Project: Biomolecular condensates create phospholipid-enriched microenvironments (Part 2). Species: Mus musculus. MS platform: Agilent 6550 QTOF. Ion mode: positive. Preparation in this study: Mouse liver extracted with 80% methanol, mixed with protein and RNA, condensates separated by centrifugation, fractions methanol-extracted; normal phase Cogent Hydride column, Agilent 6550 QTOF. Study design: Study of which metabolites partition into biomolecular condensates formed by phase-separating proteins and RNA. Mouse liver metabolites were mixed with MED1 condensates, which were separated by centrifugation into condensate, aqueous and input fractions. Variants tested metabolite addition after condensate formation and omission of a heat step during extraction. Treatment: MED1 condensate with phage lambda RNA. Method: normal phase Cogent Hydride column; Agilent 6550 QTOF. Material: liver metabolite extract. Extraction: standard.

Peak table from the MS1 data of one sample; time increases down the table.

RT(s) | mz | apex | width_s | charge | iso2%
228 | 854.6 | 1.8e4 | 5 | - | -
231 | 876.7 | 2.9e4 | 16 | - | -
236 | 346.1 | 4.1e4 | 20 | - | -
238 | 504.3 | 2.7e4 | 21 | - | -
239 | 192.1 | 4.2e4 | 21 | - | -
244 | 264.1 | 3.6e4 | 17 | - | -
245 | 191.0 | 4.8e4 | 19 | - | -
245 | 834.6 | 3.6e4 | 44 | - | -
247 | 177.1 | 3.1e4 | 30 | - | -
257 | 948.7 | 3.2e4 | 15 | - | -
265 | 305.2 | 2.3e4 | 8 | - | -
266 | 321.1 | 3.6e4 | 18 | - | -
271 | 446.3 | 4.8e4 | 37 | - | -
272 | 920.7 | 2.3e4 | 7 | - | -
276 | 152.1 | 3.1e4 | 32 | - | -
279 | 609.1 | 2.4e4 | 30 | - | -
280 | 213.2 | 2.4e4 | 16 | - | -
282 | 227.2 | 3.0e4 | 45 | - | -
282 | 208.1 | 2.7e4 | 8 | - | -
283 | 285.2 | 2.6e4 | 11 | - | -
283 | 548.3 | 2.3e4 | 11 | - | -
284 | 638.1 | 3.8e4 | 48 | - | -
286 | 283.2 | 2.2e4 | 25 | - | -
286 | 227.2 | 4.2e4 | 28 | - | -
288 | 342.0 | 2.7e4 | 28 | - | -
288 | 299.3 | 2.4e4 | 27 | - | -
288 | 121.1 | 2.3e4 | 13 | - | -
288 | 283.3 | 2.3e4 | 24 | - | -
288 | 892.7 | 2.1e4 | 10 | - | -
290 | 241.2 | 3.7e4 | 41 | - | -
290 | 255.2 | 3.2e4 | 51 | - | -
290 | 61.0 | 3.1e4 | 43 | - | -
290 | 878.6 | 3.0e4 | 29 | - | -
290 | 269.2 | 2.8e4 | 42 | - | -
290 | 931.2 | 2.3e4 | 17 | - | -
290 | 271.2 | 2.2e4 | 12 | - | -
290 | 654.3 | 2.0e4 | 7 | - | -
290 | 257.2 | 2.0e4 | 7 | - | -
291 | 213.2 | 2.5e4 | 13 | - | -
291 | 285.2 | 2.3e4 | 12 | - | -
